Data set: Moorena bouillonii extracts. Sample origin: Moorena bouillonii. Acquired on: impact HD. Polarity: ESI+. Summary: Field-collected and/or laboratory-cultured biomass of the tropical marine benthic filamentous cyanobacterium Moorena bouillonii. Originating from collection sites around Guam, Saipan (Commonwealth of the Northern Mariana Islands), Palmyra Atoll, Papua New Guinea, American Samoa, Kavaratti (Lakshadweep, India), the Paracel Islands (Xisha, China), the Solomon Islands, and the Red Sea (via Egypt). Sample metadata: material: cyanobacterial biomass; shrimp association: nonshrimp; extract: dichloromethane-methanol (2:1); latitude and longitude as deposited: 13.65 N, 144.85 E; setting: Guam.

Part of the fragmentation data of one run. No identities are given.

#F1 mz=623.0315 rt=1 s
331.943 117
393.963 230
413.971 122
415.966 131
455.983 180
475.990 202
477.985 354
540.004 928
558.015 309
623.032 999

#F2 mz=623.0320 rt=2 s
331.943 116
393.964 221
413.971 132
415.967 139
455.982 172
475.990 213
477.985 352
540.004 900
558.016 297
623.031 999

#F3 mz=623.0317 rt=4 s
331.944 107
393.963 210
413.970 137
415.966 109
455.983 176
475.990 182
477.986 333
540.004 900
558.015 292
623.032 999

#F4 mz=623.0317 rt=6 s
331.944 118
393.963 214
413.971 139
415.967 127
455.982 178
475.990 210
477.985 350
540.004 900
558.015 312
623.031 999

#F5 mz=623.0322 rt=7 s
331.944 115
393.963 201
413.970 119
415.967 134
455.982 171
475.989 183
477.985 345
540.004 893
558.015 302
623.032 999

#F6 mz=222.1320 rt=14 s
91.023 82
115.027 92
117.042 78
121.038 157
134.071 179
144.057 211
146.037 60
147.045 299
162.069 999
163.073 70

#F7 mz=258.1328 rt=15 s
119.022 312
157.042 136
165.047 152
167.065 222
170.051 134
185.077 273
195.062 287
213.073 999
214.077 148
240.107 287

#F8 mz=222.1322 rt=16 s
117.043 86
119.047 68
121.038 133
134.071 167
144.057 206
145.040 79
146.037 80
147.045 266
162.069 999
163.073 69

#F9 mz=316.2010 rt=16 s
102.062 331
115.011 151
132.055 119
160.054 260
161.062 438
198.957 113
216.104 213
221.974 113
239.985 999
241.984 228

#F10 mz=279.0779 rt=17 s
92.019 265
108.016 633
122.045 96
124.061 999
155.988 437
162.069 279
186.013 313
204.025 579
213.096 210
279.078 129

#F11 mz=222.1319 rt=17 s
115.027 54
117.042 87
121.038 150
134.071 159
144.057 259
145.041 76
146.036 65
147.044 329
162.069 999
163.072 83

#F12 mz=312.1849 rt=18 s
100.083 88
119.022 72
167.064 97
170.051 43
185.076 126
195.061 92
198.050 54
213.073 999
214.077 118

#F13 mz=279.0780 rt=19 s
92.019 270
108.016 649
122.045 94
124.061 999
125.063 58
155.989 407
186.013 258
204.025 469
213.095 185
279.077 104

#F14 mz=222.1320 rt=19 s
115.027 91
117.043 130
119.047 79
121.038 162
134.071 176
144.056 193
145.041 78
147.044 326
162.069 999
163.074 81

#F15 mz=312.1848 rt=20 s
100.083 116
107.021 445
157.043 59
167.065 86
185.076 162
195.061 114
198.048 59
206.136 173
213.074 999
214.076 155

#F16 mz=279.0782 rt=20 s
92.019 300
95.030 101
108.016 694
122.045 95
124.061 999
155.988 444
186.014 285
204.026 561
213.097 165
279.078 110

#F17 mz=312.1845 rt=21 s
100.081 190
107.021 999
108.025 93
129.044 96
167.063 155
198.052 128
206.136 398
213.073 465
214.078 100
312.186 106

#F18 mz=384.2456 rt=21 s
107.020 121
135.055 999
136.059 87
169.084 44
267.127 145
302.164 290
303.168 55
384.245 842

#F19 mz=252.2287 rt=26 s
71.027 74
83.053 72
88.056 120
91.024 38
93.039 46
125.082 270
140.028 57
170.144 376
222.075 163
252.228 999

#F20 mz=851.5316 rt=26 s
100.083 111
114.100 100
241.176 99
292.121 999
293.125 213
368.281 144
386.294 187
409.243 66
437.239 170
851.533 104

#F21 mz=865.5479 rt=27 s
114.100 346
255.192 119
292.121 999
293.125 197
382.299 117
400.310 324
401.313 75
409.242 70
437.237 176
865.546 141

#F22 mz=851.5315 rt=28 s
100.083 178
241.175 125
276.149 73
292.122 999
293.124 247
368.282 165
386.293 250
409.241 115
437.237 232
851.532 136

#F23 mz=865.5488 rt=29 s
114.100 412
255.193 112
292.121 999
293.124 199
382.300 117
400.310 300
401.314 79
409.242 80
437.238 190
865.547 151

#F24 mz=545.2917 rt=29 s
185.022 117
201.019 98
331.090 411
332.095 80
373.138 80
387.154 74
471.217 999
472.221 300
527.278 114
545.291 183

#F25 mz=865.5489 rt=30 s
114.100 320
255.193 155
292.121 999
293.125 185
382.299 124
400.310 296
409.244 80
437.238 216
438.239 67
865.546 111

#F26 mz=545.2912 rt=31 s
185.022 143
201.019 163
331.090 420
387.155 64
401.171 66
443.184 230
471.217 999
472.219 285
527.280 122
545.294 155

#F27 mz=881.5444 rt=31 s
114.100 733
146.093 194
158.095 940
271.189 131
292.121 947
293.123 168
295.189 232
437.239 360
466.229 163
881.544 999

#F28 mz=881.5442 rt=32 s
114.100 684
146.094 141
158.095 699
271.190 136
291.110 129
292.122 999
293.126 269
437.238 284
466.227 185
881.541 890

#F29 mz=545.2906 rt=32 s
185.022 112
201.017 145
331.089 239
443.183 999
444.190 328
471.215 587
472.218 109
527.281 110
543.293 113
545.287 271

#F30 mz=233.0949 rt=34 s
107.021 177
121.038 999
122.042 53
151.010 487
233.094 46

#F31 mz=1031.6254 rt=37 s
196.114 423
506.262 331
619.347 257
637.360 999
638.361 401
651.376 188
750.445 859
751.454 368
863.531 493
864.535 277

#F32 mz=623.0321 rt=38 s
393.963 231
413.970 148
415.966 140
455.983 192
475.990 205
477.986 388
540.004 957
541.006 125
558.016 346
623.032 999

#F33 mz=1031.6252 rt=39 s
196.114 368
202.066 222
506.264 287
524.270 232
619.354 249
637.361 884
638.366 452
750.447 999
751.451 345
863.531 633

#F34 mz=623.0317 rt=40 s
393.964 194
413.971 135
415.967 123
455.983 169
475.990 187
477.985 334
540.004 856
541.005 96
558.015 277
623.032 999

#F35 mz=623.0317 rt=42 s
331.944 105
393.964 215
413.971 110
415.966 111
455.983 184
475.990 199
477.985 344
540.004 896
558.015 294
623.032 999

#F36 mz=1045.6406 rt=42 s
114.100 279
196.115 228
520.278 254
538.290 197
651.376 999
652.379 388
764.462 624
765.466 294
877.547 390
878.552 207

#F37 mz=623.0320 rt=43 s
331.945 110
393.964 199
413.971 134
415.967 124
455.983 168
475.990 211
477.985 349
540.004 878
558.016 276
623.031 999

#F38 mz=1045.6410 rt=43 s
114.100 272
196.114 253
520.279 233
538.291 211
651.376 999
652.379 408
764.462 660
765.466 313
877.549 379
878.552 224

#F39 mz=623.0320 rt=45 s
331.944 114
393.963 222
413.971 125
415.967 122
455.983 183
475.990 210
477.985 334
540.004 906
558.015 302
623.032 999

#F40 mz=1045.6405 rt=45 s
114.100 368
196.115 246
520.278 204
538.288 206
651.375 999
652.378 379
764.462 632
765.463 296
877.548 435
878.550 229

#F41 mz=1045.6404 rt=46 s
114.100 514
196.114 293
520.276 269
538.286 244
651.376 999
652.378 385
764.465 584
765.469 240
877.548 436
878.553 188

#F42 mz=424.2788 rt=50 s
112.083 144
114.100 273
135.056 200
149.037 251
156.116 182
175.090 994
176.094 161
342.197 319
343.196 124
424.280 999

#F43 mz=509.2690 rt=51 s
135.057 30
145.076 34
409.176 101
507.229 53
507.279 46
509.268 999

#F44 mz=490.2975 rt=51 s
114.100 470
176.107 999
177.107 46
490.297 625

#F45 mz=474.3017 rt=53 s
72.047 43
114.100 999
115.104 100
160.111 75
474.304 326

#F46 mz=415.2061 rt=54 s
91.024 53
107.057 195
119.059 999
120.061 140
135.056 237
136.062 48
171.091 52
357.192 48
413.188 105
413.224 50

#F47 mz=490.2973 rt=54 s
93.040 79
114.101 460
131.058 81
135.056 110
155.063 74
176.108 999
177.111 109
343.138 68
487.263 77
490.298 656

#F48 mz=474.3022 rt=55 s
100.083 88
114.101 999
115.105 78
119.059 41
160.111 108
471.259 42
474.303 293

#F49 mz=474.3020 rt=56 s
100.083 408
105.043 51
107.057 41
114.100 999
115.104 52
146.096 40
160.111 69
474.301 353

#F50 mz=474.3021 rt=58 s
100.083 999
101.085 76
105.041 44
114.100 527
115.103 41
133.076 41
145.075 43
160.112 70
474.301 387

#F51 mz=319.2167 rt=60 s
105.041 182
119.058 141
143.060 175
147.094 486
149.109 156
157.079 203
161.109 179
199.129 158
255.195 502
273.209 999

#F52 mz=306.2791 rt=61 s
83.054 27
100.083 25
125.081 116
126.083 10
142.110 63
143.114 7
207.168 9
224.196 143
225.197 17
306.279 999

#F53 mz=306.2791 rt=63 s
83.053 19
100.082 28
125.081 108
142.109 75
179.974 12
207.167 15
224.195 155
225.199 21
306.279 999

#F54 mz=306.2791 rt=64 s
83.054 18
100.084 25
125.082 109
142.110 59
179.973 15
207.166 12
207.971 13
224.195 150
225.198 29
306.279 999

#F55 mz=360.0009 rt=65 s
225.075 999
341.131 765

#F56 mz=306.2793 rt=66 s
83.054 14
100.082 21
125.081 98
126.085 14
142.110 57
179.975 8
207.167 9
224.196 138
225.200 27
306.279 999

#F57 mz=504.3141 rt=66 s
102.026 45
114.100 393
176.108 999
177.112 95
504.311 453

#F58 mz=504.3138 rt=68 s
114.100 367
176.107 999
177.111 103
504.313 692

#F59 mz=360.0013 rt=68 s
105.041 352
107.023 321
131.060 495
143.060 439
149.039 348
211.021 334
229.086 999
230.092 404
244.097 434

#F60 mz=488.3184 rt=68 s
114.100 999
115.104 116
160.111 155
488.318 424

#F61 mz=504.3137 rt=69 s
114.100 512
176.107 999
177.111 66
504.313 650

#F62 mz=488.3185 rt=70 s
114.100 999
115.103 75
160.112 147
488.318 352

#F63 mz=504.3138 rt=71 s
97.036 41
114.100 375
176.107 999
177.111 82
504.313 662

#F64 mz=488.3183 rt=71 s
114.100 999
115.102 69
160.111 120
488.318 399

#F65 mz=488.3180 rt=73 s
114.100 999
115.103 76
160.111 102
488.317 305

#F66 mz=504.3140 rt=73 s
114.100 489
176.107 999
177.111 76
504.312 790

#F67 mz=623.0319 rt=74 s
331.943 114
393.963 204
413.971 118
415.966 128
455.983 175
475.990 188
477.985 311
540.004 863
558.015 287
623.032 999

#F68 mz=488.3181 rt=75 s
100.083 73
114.100 999
115.104 80
160.111 95
488.318 341

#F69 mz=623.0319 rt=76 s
331.944 110
393.964 212
413.971 135
415.967 138
455.983 171
475.989 217
477.986 369
540.004 943
558.016 306
623.032 999

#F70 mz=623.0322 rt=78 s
331.943 112
393.964 216
413.971 137
415.966 121
455.982 179
475.990 211
477.986 345
540.004 925
558.015 312
623.032 999

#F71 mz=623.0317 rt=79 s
331.944 105
393.963 208
413.970 127
415.967 128
455.982 161
475.989 207
477.986 339
540.004 897
558.015 299
623.032 999

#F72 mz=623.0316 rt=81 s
331.944 121
393.964 219
413.971 139
415.968 133
455.983 187
475.990 227
477.986 384
540.004 940
558.015 314
623.032 999

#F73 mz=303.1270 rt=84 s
105.005 999
105.041 614
106.008 78
117.043 81
119.059 82
121.003 83
147.022 183
173.112 89
225.075 349
303.126 142

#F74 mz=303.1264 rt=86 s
91.023 53
105.005 999
105.041 520
147.020 277
225.074 358
226.078 51
303.127 115

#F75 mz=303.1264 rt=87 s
91.025 62
103.026 72
105.005 999
105.041 618
106.008 96
143.059 60
147.020 369
225.075 340
226.079 110
303.126 125

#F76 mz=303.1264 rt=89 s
91.023 71
105.005 999
105.041 443
106.007 103
117.043 121
131.061 86
147.021 345
225.075 377
226.077 76
303.128 119

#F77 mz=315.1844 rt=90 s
145.041 64
147.055 93
171.058 115
173.075 64
187.092 999
188.096 133
199.094 127
209.116 71
213.108 122
315.183 104

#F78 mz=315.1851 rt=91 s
145.041 82
147.057 79
171.059 135
187.092 999
188.096 117
199.092 171
209.114 98
213.109 183
227.128 77
315.185 107

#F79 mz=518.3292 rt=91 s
114.100 297
176.107 999
177.111 80
518.330 511

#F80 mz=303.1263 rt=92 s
105.005 999
105.041 632
106.009 108
107.057 77
121.000 80
129.045 61
147.020 349
214.110 60
225.075 328
226.071 72

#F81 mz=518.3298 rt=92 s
114.101 462
176.108 999
177.112 82
518.329 518

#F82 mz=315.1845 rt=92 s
145.041 110
147.056 102
157.042 96
171.059 160
187.092 999
188.096 165
199.092 163
213.110 194
269.176 79
315.185 183

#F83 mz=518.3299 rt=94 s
114.100 325
176.107 999
177.111 90
518.329 580

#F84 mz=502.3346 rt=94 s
114.100 999
115.104 109
160.111 155
502.333 370

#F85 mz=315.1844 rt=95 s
131.060 86
145.040 94
147.057 110
171.061 104
187.092 999
188.095 152
199.092 141
213.111 138
227.127 88
315.185 83

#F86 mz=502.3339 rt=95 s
114.100 999
115.103 72
160.111 144
502.333 331

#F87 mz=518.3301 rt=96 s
114.100 349
176.108 999
177.110 105
518.331 618

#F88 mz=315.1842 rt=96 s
131.059 96
145.040 118
147.056 130
171.059 162
187.092 999
188.096 180
199.093 164
213.109 219
227.127 103
315.185 168

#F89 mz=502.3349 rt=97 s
114.100 999
115.104 94
160.111 124
502.334 328

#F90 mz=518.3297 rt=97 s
114.100 338
176.107 999
177.110 90
518.329 667

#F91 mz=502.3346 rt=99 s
114.100 999
115.103 85
160.111 120
502.334 386

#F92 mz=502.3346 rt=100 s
114.100 999
115.104 88
160.111 134
502.334 334

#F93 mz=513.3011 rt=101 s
114.100 152
176.109 273
211.125 39
259.063 51
324.220 44
365.172 36
510.290 36
511.258 36
513.302 999

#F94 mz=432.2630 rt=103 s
91.023 33
114.103 34
143.059 35
244.099 67
245.107 30
271.123 39
299.187 58
362.182 577
363.185 130
432.264 999

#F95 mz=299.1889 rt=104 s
117.043 87
121.074 50
131.059 107
133.076 50
145.077 999
146.079 82
169.079 74
197.113 74
284.164 90
299.189 332

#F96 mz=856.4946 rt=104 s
244.116 90
272.114 64
357.171 999
358.176 264
359.178 68
405.140 345
406.143 86
452.340 284
453.352 65
484.281 196

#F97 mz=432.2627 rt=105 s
100.082 87
129.041 52
143.054 49
147.093 51
245.107 50
299.190 85
362.181 564
363.182 187
364.184 85
432.261 999

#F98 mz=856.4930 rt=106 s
272.113 125
325.236 160
357.174 999
358.172 192
405.139 441
406.142 84
452.343 317
453.345 95
484.279 307
532.246 127

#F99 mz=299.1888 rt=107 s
129.044 69
131.060 85
145.077 999
146.081 126
147.092 64
169.080 114
171.093 80
197.114 145
284.167 84
299.189 284

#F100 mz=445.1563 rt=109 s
309.061 49
315.088 100
361.168 62
375.173 48
415.106 50
445.156 999
